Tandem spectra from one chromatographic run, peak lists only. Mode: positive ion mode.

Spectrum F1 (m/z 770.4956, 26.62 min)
abundant (above 20% of base peak): m/z 736.501; 737.003; 737.504
less abundant (5-20%): m/z 738.006
low abundance (below 5%): m/z 738.505; 226.951; 90.977

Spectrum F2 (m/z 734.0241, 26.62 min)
abundant (above 20% of base peak): m/z 309.279
less abundant (5-20%): m/z 310.282; 734.022
low abundance (below 5%): m/z 69.070; 95.086; 731.979; 732.485; 731.482; 271.152; 83.085; 311.286; 81.070; 243.121; 97.101

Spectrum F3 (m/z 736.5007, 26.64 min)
abundant (above 20% of base peak): m/z 736.501
less abundant (5-20%): m/z 309.279
low abundance (below 5%): m/z 310.282

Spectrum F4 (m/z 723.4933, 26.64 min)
abundant (above 20% of base peak): m/z 723.494
low abundance (below 5%): m/z 283.264; 309.279; 284.266

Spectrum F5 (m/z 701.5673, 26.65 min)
abundant (above 20% of base peak): m/z 701.568
less abundant (5-20%): m/z 226.951; 631.468; 632.470; 90.977
low abundance (below 5%): m/z 362.926

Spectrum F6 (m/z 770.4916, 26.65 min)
abundant (above 20% of base peak): m/z 736.502; 737.003; 737.505
less abundant (5-20%): m/z 738.006
low abundance (below 5%): m/z 226.951; 738.508; 90.977

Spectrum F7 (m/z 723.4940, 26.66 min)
abundant (above 20% of base peak): m/z 723.493
low abundance (below 5%): m/z 283.264; 309.278; 284.267

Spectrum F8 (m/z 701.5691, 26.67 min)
abundant (above 20% of base peak): m/z 701.569
less abundant (5-20%): m/z 226.952; 632.471; 631.468; 90.977
low abundance (below 5%): m/z 362.926

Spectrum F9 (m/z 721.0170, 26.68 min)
abundant (above 20% of base peak): m/z 283.263; 309.278
less abundant (5-20%): m/z 284.264; 721.017; 310.282

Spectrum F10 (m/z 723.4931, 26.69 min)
abundant (above 20% of base peak): m/z 723.493
low abundance (below 5%): m/z 309.279; 283.263; 284.267; 310.281

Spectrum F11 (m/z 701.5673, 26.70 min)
abundant (above 20% of base peak): m/z 701.567
less abundant (5-20%): m/z 226.951
low abundance (below 5%): m/z 90.977; 362.927; 631.468; 631.529; 632.469

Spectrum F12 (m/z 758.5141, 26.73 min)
abundant (above 20% of base peak): m/z 758.513
less abundant (5-20%): m/z 723.493; 723.995; 724.495
low abundance (below 5%): m/z 309.277

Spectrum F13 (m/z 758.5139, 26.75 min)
abundant (above 20% of base peak): m/z 758.515
less abundant (5-20%): m/z 723.494; 309.279; 723.996
low abundance (below 5%): m/z 724.495; 756.534

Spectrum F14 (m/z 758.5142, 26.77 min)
abundant (above 20% of base peak): m/z 758.514
less abundant (5-20%): m/z 309.279
low abundance (below 5%): m/z 723.495; 723.997; 310.283; 756.541; 724.500; 756.040

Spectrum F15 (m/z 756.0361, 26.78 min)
abundant (above 20% of base peak): m/z 309.279
less abundant (5-20%): m/z 310.282; 756.039; 723.494; 723.998

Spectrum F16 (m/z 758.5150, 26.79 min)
abundant (above 20% of base peak): m/z 758.515
less abundant (5-20%): m/z 309.279
low abundance (below 5%): m/z 310.283; 756.036; 226.952

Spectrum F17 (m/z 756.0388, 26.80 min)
abundant (above 20% of base peak): m/z 309.279; 310.283
less abundant (5-20%): m/z 756.041; 723.492; 271.153; 69.070; 723.993
low abundance (below 5%): m/z 311.287

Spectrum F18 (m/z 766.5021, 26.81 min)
abundant (above 20% of base peak): m/z 766.502
less abundant (5-20%): m/z 736.503; 764.527; 226.952; 727.480
low abundance (below 5%): m/z 737.007; 764.863

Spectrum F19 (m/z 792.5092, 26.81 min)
abundant (above 20% of base peak): m/z 758.515; 759.017; 759.518
less abundant (5-20%): m/z 760.021
low abundance (below 5%): m/z 129.988

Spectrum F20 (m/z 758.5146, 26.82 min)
abundant (above 20% of base peak): m/z 758.515
less abundant (5-20%): m/z 309.279
low abundance (below 5%): m/z 310.283; 756.540

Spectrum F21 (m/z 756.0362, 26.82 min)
abundant (above 20% of base peak): m/z 309.279; 310.283
less abundant (5-20%): m/z 756.039
low abundance (below 5%): m/z 69.070; 271.152; 95.086; 83.086; 311.286

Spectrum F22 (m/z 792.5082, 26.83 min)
abundant (above 20% of base peak): m/z 758.515; 759.017; 759.519
less abundant (5-20%): m/z 760.021; 760.522
low abundance (below 5%): m/z 129.987

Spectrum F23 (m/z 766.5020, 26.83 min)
abundant (above 20% of base peak): m/z 766.501
less abundant (5-20%): m/z 736.503; 727.482; 764.525
low abundance (below 5%): m/z 764.858; 309.278

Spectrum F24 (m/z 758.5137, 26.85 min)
abundant (above 20% of base peak): m/z 758.515
less abundant (5-20%): m/z 309.279
low abundance (below 5%): m/z 310.282; 756.539; 756.037; 69.070

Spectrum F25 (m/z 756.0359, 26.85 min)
abundant (above 20% of base peak): m/z 309.279; 310.283
less abundant (5-20%): m/z 756.037; 69.070
low abundance (below 5%): m/z 95.085; 81.069; 311.286; 271.151; 349.182; 353.304; 753.492; 97.101; 83.085

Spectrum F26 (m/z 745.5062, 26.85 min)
abundant (above 20% of base peak): m/z 745.507
low abundance (below 5%): m/z 283.263; 708.962; 309.279

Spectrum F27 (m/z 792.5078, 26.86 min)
abundant (above 20% of base peak): m/z 758.514; 759.015; 759.517
less abundant (5-20%): m/z 760.019
low abundance (below 5%): m/z 760.519; 129.988

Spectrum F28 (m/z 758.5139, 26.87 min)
abundant (above 20% of base peak): m/z 758.513
less abundant (5-20%): m/z 309.279
low abundance (below 5%): m/z 310.282; 756.542; 756.037

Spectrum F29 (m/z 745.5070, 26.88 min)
abundant (above 20% of base peak): m/z 745.507
low abundance (below 5%): m/z 309.279; 283.263; 708.962

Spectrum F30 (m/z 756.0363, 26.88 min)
abundant (above 20% of base peak): m/z 309.279; 310.282
less abundant (5-20%): m/z 756.035
low abundance (below 5%): m/z 69.070; 81.070; 271.151; 83.085; 353.306; 753.997; 311.286; 95.086; 97.101; 753.494; 109.101; 93.070; 67.054; 754.498; 315.177; 349.184; 437.235; 135.117; 393.210; 683.468; 655.437; 107.086

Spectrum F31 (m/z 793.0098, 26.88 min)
abundant (above 20% of base peak): m/z 758.515; 759.017; 759.518
less abundant (5-20%): m/z 760.021
low abundance (below 5%): m/z 760.521

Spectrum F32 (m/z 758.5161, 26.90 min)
abundant (above 20% of base peak): m/z 758.514
less abundant (5-20%): m/z 309.279
low abundance (below 5%): m/z 310.283; 756.539; 271.151

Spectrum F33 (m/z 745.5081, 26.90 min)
abundant (above 20% of base peak): m/z 745.506
low abundance (below 5%): m/z 283.263; 309.279; 708.965; 284.266; 743.030

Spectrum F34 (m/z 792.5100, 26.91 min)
abundant (above 20% of base peak): m/z 758.514; 759.016; 759.518
less abundant (5-20%): m/z 760.020
low abundance (below 5%): m/z 760.519

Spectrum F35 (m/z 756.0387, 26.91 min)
abundant (above 20% of base peak): m/z 309.279; 310.282
less abundant (5-20%): m/z 756.037; 753.995
low abundance (below 5%): m/z 753.494; 754.495; 81.069; 69.070; 83.085; 393.207; 311.284; 95.086; 353.303

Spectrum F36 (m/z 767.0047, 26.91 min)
abundant (above 20% of base peak): m/z 767.003
less abundant (5-20%): m/z 631.525; 736.501
low abundance (below 5%): m/z 90.977; 737.001; 764.523

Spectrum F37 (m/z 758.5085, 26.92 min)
abundant (above 20% of base peak): m/z 758.514
less abundant (5-20%): m/z 309.278
low abundance (below 5%): m/z 310.282; 756.536; 756.036

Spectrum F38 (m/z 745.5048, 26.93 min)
abundant (above 20% of base peak): m/z 745.506
low abundance (below 5%): m/z 283.264; 309.279; 310.283

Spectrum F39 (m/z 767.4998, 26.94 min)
abundant (above 20% of base peak): m/z 767.504; 631.527
less abundant (5-20%): m/z 632.529; 736.502; 737.005

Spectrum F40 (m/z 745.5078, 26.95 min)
abundant (above 20% of base peak): m/z 745.506
low abundance (below 5%): m/z 283.264; 309.279

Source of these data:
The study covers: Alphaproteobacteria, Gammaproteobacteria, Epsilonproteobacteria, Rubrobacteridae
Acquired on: maXis
Study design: Sixty difficult-to-grow marine and terrestrial bacterial strains from four phyla were cultivated and their intracellular metabolomes profiled by LC-MS/MS. The aim was to compare metabolic potential across strains and phyla and pre-select promising producers of novel natural products. The design has one extract per strain and no treatment groups.
Preparation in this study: Cultures (100 mL, mostly ASW/HD 1:10) grown 3-5 days; biomass extracted with acetone, reconstituted in acetonitrile; UPLC C18 column, positive ESI, Bruker maXis HD QToF, data-dependent MS/MS.
Sample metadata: extract: acetone extract of biomass; method: C18 reversed phase, positive ESI, maXis QToF; material: bacterial cells
Dataset: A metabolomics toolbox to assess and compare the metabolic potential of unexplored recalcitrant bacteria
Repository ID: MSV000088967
